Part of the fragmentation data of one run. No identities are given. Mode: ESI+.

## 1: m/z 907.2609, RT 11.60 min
mz,intensity
429.0891,100
355.0681,71
359.0327,48
239.0923,44
356.0703,38
430.0918,33
360.0302,32
431.0859,27
281.0505,23
300.0642,23
225.0456,22
299.0595,22
221.0811,20
341.0196,19
266.9991,16
299.0829,16
418.9918,12
400.9803,12
222.0852,12
361.0317,12
285.0104,11
477.0027,11
282.0573,11
357.0622,11
301.0526,10
295.1067,9
432.0897,8
415.0465,8

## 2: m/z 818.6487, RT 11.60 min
mz,intensity
818.6500,100
706.5151,24
662.5224,19
663.5555,16
481.1050,14
705.4880,14
197.0753,13
274.0436,12
685.4553,11
627.5222,10
549.4906,10
348.3204,10
534.2610,9
482.2552,9
240.0925,9
619.0003,8
706.5696,8
727.4246,8
742.5669,8
765.5032,8
605.3535,8
311.2686,8
418.9851,8
464.2653,8
562.4127,8
562.2546,8
538.2579,8
707.5026,8

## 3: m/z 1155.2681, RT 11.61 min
mz,intensity
1153.2589,100
1155.2623,97
356.0682,49
429.0851,42
355.0742,31
224.0638,31
358.0683,30
371.0990,22
1005.2688,21
301.0641,19
359.0274,19
416.0587,18
357.0731,18
1003.2709,18
1152.3708,18
431.0965,17
299.0583,17
430.0849,17
372.1114,16
445.1390,16
225.0577,16
223.0559,13
824.1909,13
297.0879,12
237.0864,12
446.1192,12
490.0501,12
536.9720,12

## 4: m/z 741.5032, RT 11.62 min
mz,intensity
741.4938,100
739.4468,58
577.5226,41
195.0050,30
198.9731,21
599.5043,19
578.5142,14
697.4948,12
603.5428,10
739.6848,10
454.2265,10
545.3924,10
549.4784,8
266.1357,8
563.4957,8
697.9024,8
447.2339,8
423.1925,7
600.5102,7
721.4327,7
585.2095,7
683.4669,7
433.3001,6
571.4868,6
615.5837,6
187.1458,6
197.0726,6
464.2790,5

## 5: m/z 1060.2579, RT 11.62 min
mz,intensity
475.0007,100
355.0679,77
563.0761,45
299.0644,40
372.1024,38
1004.2479,36
373.1011,34
581.1036,31
429.0839,27
490.0594,26
637.0972,26
491.0633,25
371.0975,25
489.0573,24
356.0721,24
582.1089,22
1003.2488,21
564.0767,21
550.0215,20
417.0209,19
579.1002,18
400.9731,18
418.9946,18
285.0205,17
478.0017,17
225.0772,17
239.0872,16
565.0778,16

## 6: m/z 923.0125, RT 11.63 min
mz,intensity
923.0106,100
355.0702,26
309.2809,26
371.1004,20
312.3011,18
217.1028,12
311.2985,10
727.4717,10
299.0651,9
239.0976,9
356.0716,8
300.0574,8
918.6073,8
359.0300,7
310.2874,7
430.0991,7
674.5651,7
919.2051,7
286.0075,7
399.3310,7
893.6879,7
209.0106,6
474.9909,6
645.4988,6
591.4041,6
401.9885,6
445.1186,6
583.0912,6

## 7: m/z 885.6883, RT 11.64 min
mz,intensity
885.6920,100
544.3792,12
544.4118,11
289.0198,10
289.1618,10
220.1025,9
473.3436,9
336.2562,9
338.2471,9
607.4059,9
855.2556,9
829.6911,9
291.1599,9
575.2350,9
608.2732,8
323.1481,8
591.2499,8
813.6466,8
545.3993,8
575.5342,7
174.0271,7
793.3972,7
868.7416,7
883.6917,7
607.2651,7
827.6584,7
864.9728,7
547.2248,6

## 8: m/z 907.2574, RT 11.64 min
mz,intensity
355.0717,100
359.0290,67
429.0900,49
430.0890,32
356.0784,29
239.0910,27
299.0643,25
341.0212,24
221.0846,20
360.0248,19
281.0481,17
357.0639,15
240.0960,15
282.0564,14
342.0164,13
415.0323,12
358.0597,11
226.0379,11
503.0996,10
590.4958,10
373.0721,9
477.9933,9
739.4438,9
653.1746,8
400.9890,8
674.5493,8
369.1407,8
904.8529,7

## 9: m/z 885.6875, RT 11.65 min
mz,intensity
885.6879,100
544.3929,42
883.6927,17
727.5601,15
362.2678,14
728.4234,13
591.2615,11
545.3981,10
870.6870,10
187.0325,9
615.5980,9
728.4748,9
827.4100,9
589.4597,9
547.2635,8
276.2071,8
369.3276,8
856.5157,8
303.0780,8
378.2022,8
453.3311,8
542.2493,8
807.7458,8
379.2049,7
739.4476,7
794.5347,7
713.5100,7
749.2573,7

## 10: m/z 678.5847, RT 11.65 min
mz,intensity
385.3088,100
349.2859,75
403.3141,70
368.2783,40
367.2932,30
395.3267,27
378.3014,24
411.3647,24
279.2697,23
339.3004,23
350.2829,23
675.5578,19
322.2719,18
663.5726,16
563.5099,15
676.6774,15
404.3242,14
386.2934,14
433.3407,13
664.5533,12
348.3188,12
495.2605,12
331.2764,11
645.5526,11
263.2306,10
252.2440,10
253.2205,9
321.2888,9

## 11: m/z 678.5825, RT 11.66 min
mz,intensity
385.3038,100
349.2865,64
403.3150,53
367.2945,43
368.2792,34
395.3253,28
411.3582,27
404.3261,20
339.2995,17
279.2690,16
663.5626,16
350.2714,16
397.3409,13
563.4885,13
377.3220,13
378.3021,13
386.2974,13
551.3246,10
400.3105,9
678.5883,8
449.1986,8
261.2584,8
263.2381,8
225.2219,8
417.3325,8
399.3290,8
379.3119,8
307.2745,7

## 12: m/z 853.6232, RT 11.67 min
mz,intensity
853.6230,100
727.4857,58
808.0050,28
728.4882,22
221.1240,20
355.0743,19
808.0417,19
360.0323,18
735.6544,17
276.0251,17
299.0660,15
400.2571,15
734.6472,15
849.6983,14
300.0554,13
707.5067,13
397.1864,12
567.4053,12
718.5099,11
721.3714,11
740.4482,11
851.7612,11
313.1945,11
357.0577,11
563.4916,10
789.6597,10
612.9316,10
695.5181,10

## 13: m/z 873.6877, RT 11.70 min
mz,intensity
873.6941,100
593.2733,35
547.4274,31
871.5804,24
546.4159,23
592.2733,17
871.5172,14
594.2761,13
750.5434,10
327.3372,9
349.2572,9
727.4697,8
705.5097,8
703.5400,8
291.1198,8
218.0892,8
870.6830,8
337.3182,8
869.6766,7
614.2339,7
564.4980,7
813.4261,7
810.5416,7
411.3556,7
355.0727,6
534.2617,6
815.6572,6
817.4218,6

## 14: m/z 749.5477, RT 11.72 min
mz,intensity
749.5582,100
300.2680,12
411.3318,10
591.2637,9
705.4932,8
745.6585,8
746.7060,8
579.3708,7
616.5795,7
729.6984,7
325.2780,7
695.5387,7
228.9393,7
204.1467,7
613.4956,6
713.4083,6
714.5705,6
733.6682,6
465.2130,6
492.2663,6
544.3572,5
706.5026,5
696.5302,5
353.1571,5
414.3626,5
607.3793,5
455.3090,5
695.5036,5

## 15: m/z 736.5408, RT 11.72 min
mz,intensity
719.5179,100
593.3802,41
720.5243,38
453.2169,33
579.3578,33
549.4905,25
198.9761,21
577.5220,17
594.3851,16
697.4711,15
734.4837,14
599.4935,13
274.1541,13
516.3553,12
467.2375,11
474.3711,10
327.0777,10
363.2888,10
467.0152,10
734.5587,10
433.2461,9
721.5190,9
553.9424,8
637.5260,8
733.6873,8
733.4573,7
468.2343,7
349.3002,7

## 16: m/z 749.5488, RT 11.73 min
mz,intensity
749.5486,100
413.3579,21
579.3494,11
218.0873,10
709.5496,10
509.0048,9
705.4971,9
414.3714,9
747.6190,9
257.0721,8
713.4177,8
181.0963,8
511.1674,8
695.5106,8
747.7600,8
427.2239,7
407.2826,7
469.3611,7
181.1582,7
713.5365,7
690.6469,7
630.5726,7
411.3351,7
426.3257,7
715.4261,7
747.6904,7
353.3817,6
394.3226,6

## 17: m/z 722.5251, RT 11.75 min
mz,intensity
705.4995,100
579.3608,64
706.5079,44
580.3672,37
453.2176,28
707.4957,20
581.3646,13
720.5271,12
195.0040,11
720.7322,10
235.0985,9
593.3820,8
395.3603,8
454.2170,6
719.5179,6
577.5364,6
719.6219,6
291.1796,5
605.3755,5
264.2646,5
578.5272,5
594.3867,5
720.4367,5
697.9416,5
397.3828,5
247.1167,5
381.3089,5
445.2295,5

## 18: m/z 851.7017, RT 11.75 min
mz,intensity
807.9962,100
268.1924,56
310.2842,44
705.4998,42
274.0451,39
707.5309,35
418.0508,34
727.4895,32
284.0245,31
739.4399,30
373.0905,29
706.4981,29
206.1374,26
446.1382,26
282.2737,25
634.3591,24
650.5176,23
808.9794,23
369.2130,23
254.1788,22
269.1669,22
401.3218,22
849.6462,22
736.6604,22
791.4758,22
283.2818,21
720.5427,21
337.3065,20

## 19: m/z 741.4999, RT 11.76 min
mz,intensity
741.4982,100
739.4537,19
195.0012,16
578.5190,8
198.9738,7
577.5183,7
549.4861,7
599.5010,6
697.4718,5
497.2205,4
708.5522,4
603.5472,4
709.5215,3
571.4734,3
196.0128,3
739.7936,3
250.1091,3
499.2448,3
739.5615,2
346.2400,2
738.5845,2
572.4793,2
237.2179,2
261.1443,2
223.0954,2
197.0854,2
297.1214,2
593.4036,2

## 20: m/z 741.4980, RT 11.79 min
mz,intensity
741.4972,100
739.4499,20
599.4965,9
194.9995,8
708.5341,8
720.5170,7
578.5222,7
198.9781,6
577.5155,6
580.3504,6
738.5876,5
738.7419,4
594.3938,4
697.4703,4
580.5313,4
220.2175,3
380.2389,3
722.5365,3
739.5425,3
563.5071,3
475.2427,3
600.5008,3
550.4816,3
599.5703,3
603.5385,3
709.5262,3
621.4438,3
685.5212,3

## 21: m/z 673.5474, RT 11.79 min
mz,intensity
673.5477,100
559.4662,17
655.5381,13
395.3252,9
560.4675,8
670.5310,8
551.4964,7
200.1190,7
219.1348,6
561.4811,6
563.5001,6
615.5712,5
373.2969,5
671.5019,5
656.5281,5
353.3106,4
281.1228,4
550.5068,4
572.5135,4
381.3400,4
576.4908,4
385.3076,4
433.0045,4
369.3139,4
657.5338,4
658.5399,4
657.5022,4
267.2633,4

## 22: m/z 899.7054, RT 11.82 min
mz,intensity
899.7105,100
546.4103,20
895.7107,18
376.2834,15
896.6966,12
547.4073,12
661.3129,7
741.5611,7
721.5287,6
731.5015,6
548.4185,6
556.4955,6
290.0697,6
528.4796,6
625.2872,6
746.5692,5
580.3022,5
732.4440,5
833.7212,5
532.3911,5
727.5004,5
337.3119,5
332.8314,4
419.2173,4
640.5529,4
897.7925,4
377.2981,4
665.9135,4

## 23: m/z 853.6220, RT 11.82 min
mz,intensity
853.6245,100
807.9985,21
713.5640,11
725.5422,11
372.9163,10
591.5701,10
408.1687,9
809.0139,9
727.4236,9
725.5912,8
720.6097,8
257.2247,8
851.6482,8
741.4975,8
487.3125,8
310.2880,8
851.6825,7
500.3041,7
580.3511,7
346.9838,7
834.7194,7
563.4811,7
818.6306,7
851.5508,7
431.2238,7
453.2331,7
279.1003,6
734.4383,6

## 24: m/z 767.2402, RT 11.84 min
mz,intensity
765.4722,100
579.3690,38
705.5059,30
198.9804,28
709.5492,28
697.5513,27
726.5292,22
261.1473,21
763.8333,20
484.2671,19
727.5102,18
298.9580,17
327.0817,17
580.3587,17
711.9879,17
604.5460,16
575.4951,16
610.3823,16
247.2038,15
707.5993,15
440.3716,15
710.9507,15
509.2188,15
314.2136,14
497.2012,14
723.5062,14
501.1120,14
425.3394,14

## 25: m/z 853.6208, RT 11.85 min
mz,intensity
853.6279,100
808.0095,24
741.5046,17
851.5416,14
356.0687,13
727.4996,13
740.4603,13
283.2665,11
739.4262,9
851.7349,9
695.5306,8
261.1239,7
850.8365,7
783.4772,7
287.2005,7
355.0785,7
707.5168,7
193.0408,7
553.2696,7
223.0713,6
227.0165,6
385.3110,6
549.0060,6
585.4889,6
709.5387,6
233.1776,6
691.4188,6
849.8399,6

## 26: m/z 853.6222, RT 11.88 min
mz,intensity
853.6281,100
808.0150,23
725.5457,20
788.5278,14
851.5254,14
707.5345,12
810.0157,11
706.4886,11
739.4271,10
808.9885,9
831.0118,9
579.3445,9
567.0069,9
715.5757,8
198.9834,8
459.1752,8
448.2880,8
776.5286,8
727.4088,8
741.5043,8
282.0552,7
355.0658,7
534.5009,7
683.4589,7
327.9669,7
300.0551,7
527.3553,7
173.0446,6

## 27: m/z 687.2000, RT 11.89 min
mz,intensity
359.0274,100
355.0694,50
341.0193,48
360.0302,45
361.0273,43
225.0441,35
239.0961,34
429.0902,33
342.0144,27
299.0607,26
356.0721,26
430.0893,25
285.0077,19
343.0160,16
400.9836,16
431.0874,15
221.0851,14
241.0950,14
281.0533,13
300.0612,12
685.4404,12
564.5068,12
226.0439,11
266.9980,10
362.0246,9
418.9938,8
475.9957,8
286.0097,8

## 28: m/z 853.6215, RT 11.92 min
mz,intensity
853.6217,100
739.4755,17
808.0063,13
355.0881,12
809.0099,11
307.2002,10
726.5491,9
342.0139,8
547.3636,8
707.4937,8
827.0288,7
706.4954,7
287.2095,7
415.0471,7
214.1378,7
244.1333,7
795.5891,7
458.7998,7
819.0958,6
725.6094,6
734.6456,6
198.9724,6
713.5261,6
725.5324,6
849.7637,6
323.2924,6
837.7484,6
695.5333,6

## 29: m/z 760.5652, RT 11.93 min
mz,intensity
725.5490,100
726.5480,50
727.4250,28
633.5450,23
425.3563,21
327.1764,16
453.2065,14
177.0631,14
719.5151,13
522.3672,12
671.0847,11
731.5515,11
713.4075,11
704.6558,11
204.1942,10
323.1430,10
211.0727,10
741.5945,10
325.2805,9
359.0345,9
645.5611,9
705.4330,9
728.4479,9
357.0713,9
284.1173,9
340.1572,9
726.4427,9
265.1232,8

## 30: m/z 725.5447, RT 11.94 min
mz,intensity
725.5406,100
585.4800,19
723.6345,13
402.2322,12
235.1105,11
688.3766,10
195.0043,10
330.2246,9
427.2132,9
581.3937,9
564.5058,9
276.1627,8
563.5012,8
706.5021,8
453.2166,8
234.1157,7
721.5726,7
705.5026,7
722.5461,7
707.5181,7
659.5704,7
331.1936,7
603.5408,7
196.0981,6
580.3597,6
722.6097,6
329.0860,6
669.3078,6

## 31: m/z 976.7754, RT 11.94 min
mz,intensity
976.7825,100
974.7231,26
211.1227,9
660.5177,9
882.7330,8
698.9919,8
847.0781,8
233.1819,8
623.5131,8
698.4669,8
913.8081,8
374.1405,7
366.0973,7
703.4059,7
920.4743,7
904.7554,6
917.5103,6
686.5469,6
679.4915,6
740.4531,6
840.7151,5
918.4680,5
845.6214,5
245.9912,5
513.3425,5
973.7144,5
695.4810,5
762.4854,5

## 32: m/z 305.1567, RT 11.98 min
mz,intensity
305.1603,100
228.9012,11
182.1888,9
195.8660,9
220.1769,9
303.1539,8
206.8526,7
203.8923,7
275.1230,6

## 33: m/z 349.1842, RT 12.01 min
mz,intensity
349.1849,100
347.1729,16
219.1688,13
255.0523,13
232.1297,12
226.2148,7

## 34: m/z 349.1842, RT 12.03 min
mz,intensity
349.1823,100
347.1780,22
309.1468,12
346.0912,5
334.1383,5

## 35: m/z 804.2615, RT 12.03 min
mz,intensity
237.0804,100
238.0810,32
311.0999,19
239.0774,11
802.6629,7
739.4553,6
801.6229,5
312.0987,4
355.0778,4
359.0217,4
207.0280,4
536.1046,4
240.0772,3
754.4518,3
612.4020,3
576.4503,3
209.0759,3
740.4491,3
738.4436,3
748.4920,3
802.4153,2
801.6731,2
223.0592,2
198.9668,2
563.4810,2
369.3036,2
225.0594,2
573.4127,2

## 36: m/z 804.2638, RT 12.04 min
mz,intensity
237.0793,100
238.0812,33
239.0758,14
311.0993,10
223.0649,6
312.0945,4
299.0643,4
802.6633,4
748.4796,3
739.4340,3
225.0427,3
801.5970,2
281.0512,2
802.5516,2

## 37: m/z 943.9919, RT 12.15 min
mz,intensity
549.4835,100
226.9518,29
943.9887,28
682.6441,25
739.4545,22
603.2067,20
258.1695,14
475.2165,14
449.2015,13
542.2640,13
640.3508,12
683.6303,12
385.3430,11
688.6065,11
718.8788,10
413.2296,10
550.4905,10
508.9817,10
535.4628,9
879.4941,9
332.9656,9
276.9123,9
466.1522,9
692.9144,9
683.6667,9
302.2040,9
313.2704,8
326.1113,8

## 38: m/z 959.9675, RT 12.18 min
mz,intensity
535.4672,100
461.1521,86
615.1592,51
536.4828,44
696.6545,42
561.4871,39
463.1533,33
327.2400,31
377.0681,27
425.2071,26
364.9333,23
537.4750,22
613.1612,22
616.1698,21
562.4833,20
284.8608,19
325.2667,19
563.4944,17
278.9337,17
597.1770,17
403.1533,17
353.3030,16
689.1762,16
678.6446,16
774.4925,15
209.0610,15
382.9457,15
391.0657,14

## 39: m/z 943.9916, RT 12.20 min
mz,intensity
943.9971,100
682.6364,24
597.2008,18
683.6484,16
549.5058,14
781.5243,11
600.2486,10
201.9905,10
461.1480,10
830.0043,10
601.1660,9
538.4758,9
328.2688,9
552.3391,9
679.4465,9
314.1490,8
679.6143,8
455.8164,7
762.7820,7
521.4666,7
725.4582,7
688.6166,7
626.2711,7
903.4083,7
209.0858,7
399.1933,7
664.6434,7
322.0711,7

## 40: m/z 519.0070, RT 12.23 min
mz,intensity
424.4731,100
451.4856,87
442.4742,74
386.4755,72
395.4833,56
433.4757,49
433.9449,45
498.4916,40
339.9668,38
334.0930,36
200.9409,35
368.3609,35
465.4693,35
507.4989,34
206.8886,32
433.5086,32
350.2636,32
259.8493,31
471.8631,31
424.9690,30
330.9698,30
389.8456,29
265.9514,28
352.8642,28
326.0703,28
503.1033,28
477.0830,26
386.7404,26

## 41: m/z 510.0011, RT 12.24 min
mz,intensity
395.4831,100
386.9826,88
433.4789,70
442.4759,68
424.5002,67
422.2742,63
266.9504,61
439.2735,61
492.6635,60
452.5045,53
357.7352,53
438.8563,52
447.7002,52
480.4832,52
394.6892,51
424.4652,49
460.1492,49
402.8113,46
349.8966,45
479.8507,45
414.7274,43
451.4923,43
393.2966,42
374.2431,41
364.9270,41
442.9911,41
261.7945,39
339.2377,39

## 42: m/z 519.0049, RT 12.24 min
mz,intensity
395.4832,100
451.4957,66
498.4937,43
442.9806,42
505.7025,38
322.8076,37
399.7355,35
336.0914,34
424.4801,34
416.0345,33
377.7556,33
339.9819,32
337.8653,32
333.1227,31
214.9287,30
517.3002,30
404.4847,29
406.7946,29
328.2668,28
377.9828,28
391.7498,27
284.7945,26
423.4667,26
330.8502,25
396.4839,25
404.9911,25
321.9321,25
446.2041,25

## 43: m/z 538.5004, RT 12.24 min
mz,intensity
442.4933,100
395.4818,79
395.9919,79
345.4231,72
428.1963,71
372.3344,69
462.2726,67
233.1180,66
428.7511,66
384.4547,64
431.9933,64
470.4811,64
404.2608,63
487.8624,63
222.9394,62
387.7358,62
352.7811,59
518.1137,58
417.9758,57
500.1750,56
446.1569,55
462.9840,55
489.2549,55
342.2982,53
455.2275,53
371.2266,52
483.7375,49
340.8703,47

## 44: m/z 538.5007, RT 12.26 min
mz,intensity
442.4870,100
507.4848,76
299.0502,74
432.9817,69
390.8345,67
376.3080,65
383.9615,61
375.0452,59
386.7531,58
451.4868,54
480.6687,53
361.2185,52
399.1302,51
506.9048,51
423.4771,48
440.1182,48
268.9508,47
373.0171,47
226.0444,46
401.7675,46
402.8017,45
368.1896,43
524.2576,43
344.3470,43
378.3107,43
447.2097,42
451.9612,42
433.4770,41

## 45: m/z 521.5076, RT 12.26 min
mz,intensity
451.4872,100
395.4876,99
442.4832,95
424.4738,80
433.4877,54
507.4989,53
414.4757,36
293.0804,36
451.9953,32
368.9580,31
339.9819,30
368.9997,30
302.8193,29
491.9763,29
294.9713,28
453.9580,27
263.0545,27
341.3757,27
250.9349,27
354.2731,27
431.2855,26
511.4045,26
292.8643,26
478.7347,26
377.9707,25
346.8033,25
312.9651,24
453.8840,23

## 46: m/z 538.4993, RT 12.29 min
mz,intensity
489.9920,100
499.2648,91
375.4088,90
484.1617,90
421.2625,88
449.9243,88
230.8984,85
254.9315,84
345.8217,84
404.7357,83
486.8225,79
413.4459,77
252.0006,75
242.9084,73
299.0615,73
257.8485,72
470.7089,72
452.8878,71
421.7229,70
188.9225,69
468.7202,69
374.7367,67
442.9892,67
347.2504,66
312.9570,64
493.1084,64
438.0025,64
442.7341,61

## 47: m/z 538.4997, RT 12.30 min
mz,intensity
433.4796,100
348.9855,70
383.7704,65
347.8433,63
299.0627,62
430.8096,58
434.1906,57
424.4749,54
377.4664,53
290.9403,50
451.5202,50
411.8406,48
453.9491,48
463.9006,48
484.2809,47
449.7259,47
302.8282,46
396.8499,46
458.3552,44
367.2527,44
356.0728,40
195.0052,39
364.2823,38
485.3851,38
493.1394,36
374.2855,36
355.7144,35
394.7833,35

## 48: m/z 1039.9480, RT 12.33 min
mz,intensity
1039.9482,100
1021.9445,97
977.9379,55
995.9515,52
1022.9320,32
897.9870,26
243.9158,22
567.7418,21
936.1093,20
922.0153,20
1019.9343,19
231.8917,19
719.6577,19
958.3997,19
1023.9409,18
1037.9658,17
755.2818,16
978.9527,16
955.8669,15
260.8934,15
476.8328,15
831.4936,15
493.7485,15
806.9067,15
334.8546,14
874.6100,13
363.7816,13
899.0019,13

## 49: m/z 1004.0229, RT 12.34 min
mz,intensity
943.9941,100
945.0040,23
922.0186,17
759.0171,15
774.8213,13
946.0209,12
372.0080,12
444.0865,12
547.2341,12
789.9880,11
589.1105,11
944.2168,11
220.9065,10
758.9722,10
717.9580,10
735.7184,10
695.4211,10
923.4349,10
558.0956,9
946.9987,9
245.8737,9
377.0465,8
912.5214,8
248.9015,8
648.6359,8
231.8916,8
945.9778,8
754.5682,8

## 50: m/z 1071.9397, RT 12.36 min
mz,intensity
1029.9080,100
1011.9022,85
1047.9220,66
922.0133,61
1031.8992,35
1013.9119,31
789.9904,30
1012.9069,25
1049.9413,24
1048.9281,21
1031.9989,18
817.6288,18
923.0154,17
552.3954,17
921.7931,16
589.5248,15
232.9234,15
916.9161,14
530.8199,13
230.8927,13
1014.8867,13
995.9329,12
668.6434,12
227.9267,12
1010.9149,11
735.7369,11
845.7097,11
574.8633,11

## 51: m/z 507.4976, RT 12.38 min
mz,intensity
395.4845,100
451.4961,51
433.9329,44
330.9763,40
395.9948,40
442.4967,37
377.9760,35
342.9283,31
358.2326,31
445.7947,30
300.8305,30
404.4886,30
356.7943,30
431.3372,28
404.8962,28
498.5010,27
461.6777,27
346.1169,25
400.7438,25
258.8265,24
505.1809,24
360.9976,24
505.1070,24
292.8316,24
432.7412,22
463.0040,22
418.4087,21
421.3325,21

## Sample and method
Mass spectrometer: maXis
Method: C18 reversed phase, ESI, maXis Q-TOF
Run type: blank
Study: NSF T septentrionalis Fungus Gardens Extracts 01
